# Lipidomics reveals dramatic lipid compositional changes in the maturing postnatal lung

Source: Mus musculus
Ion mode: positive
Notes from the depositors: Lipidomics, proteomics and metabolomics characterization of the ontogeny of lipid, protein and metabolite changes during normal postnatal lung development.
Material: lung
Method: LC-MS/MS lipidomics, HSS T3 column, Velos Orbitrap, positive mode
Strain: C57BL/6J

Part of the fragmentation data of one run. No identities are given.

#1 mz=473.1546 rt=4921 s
Minor: 134.9778 167.1536 253.1388 305.0925 | Moderate: 103.0748 116.9673 361.1539 417.2169 | Major: 195.0347 237.0812

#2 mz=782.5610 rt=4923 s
Minor: 391.3457 392.3979 393.3619 509.5508 537.5614 765.6290 | Moderate: 599.6110 641.6647 724.5093 764.6810 | Major: 183.9659 723.4983

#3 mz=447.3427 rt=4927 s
Minor: 289.7237 429.3348 431.1196 | Moderate: 99.0700 148.9909 | Major: 141.0410 289.0352 307.1245

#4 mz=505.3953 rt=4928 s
Moderate: 175.0698 209.1855 269.2076 281.1742 283.1545 311.1641 322.2350 323.2275 335.2762 343.0978 364.3826 371.0286 377.2914 417.2747 418.2733 443.4033 444.3939 445.2922 447.3671 448.3371 461.4798 463.3424 486.5277 490.0359 496.4719 497.2207 | Major: 487.4713 488.4270

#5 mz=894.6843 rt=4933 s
Minor: 549.4822 597.5722 621.5624 709.6237 834.7000 876.5950 | Moderate: 184.0595 711.7522 809.6422 836.6196 877.7639 | Major: 835.6494

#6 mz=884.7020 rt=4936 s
Minor: 578.5464 599.4586 604.5393 606.6122 622.6514 629.4626 646.6802 755.4449 805.6014 811.0968 824.7217 841.7963 854.6333 | Moderate: 453.4400 529.0004 601.4874 602.5280 628.6793 701.8059 761.7861 797.5804 799.6953 825.5300 826.5363 838.7952 867.7406 | Major: 184.0158 866.8428

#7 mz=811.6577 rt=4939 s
Minor: 184.9953 537.5863 538.5175 618.0553 628.6506 670.7008 671.6365 794.5774 | Moderate: 751.5709 753.5450 793.6487 | Major: 183.9952 752.6406

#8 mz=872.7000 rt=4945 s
Minor: 504.4600 551.5044 608.4420 837.8145 854.9741 | Moderate: 185.0140 573.4933 577.5744 599.5574 601.5383 | Major: 184.0117 575.5059 855.7698

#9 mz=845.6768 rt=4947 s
Minor: 185.9343 524.5839 547.4932 574.5405 588.5065 785.6466 | Moderate: 184.9610 548.4433 827.7454 828.7363 845.6703 | Major: 184.0115

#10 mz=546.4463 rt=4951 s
Minor: 316.2736 325.2377 329.9985 398.0601 403.3577 438.2853 468.2878 470.1877 474.2053 489.3349 504.4811 530.2191 | Moderate: 339.1249 383.2831 390.2940 458.5156 459.4666 469.2655 473.3145 486.2751 487.1988 488.2453 505.3371 511.3153 537.8192 | Major: 447.2735 528.3958 529.3279

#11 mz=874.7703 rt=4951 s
Minor: 124.9990 263.2348 265.2510 603.5283 | Moderate: 185.0755 186.0763 575.4992 577.5139 601.5144 | Major: 184.0719

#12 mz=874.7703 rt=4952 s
Minor: 185.0614 573.5409 578.3108 600.6335 602.7726 689.5275 733.7957 815.5414 | Moderate: 183.9390 576.5015 603.5134 839.7596 857.0013 | Major: 575.4934 577.4899 601.5075 857.7194
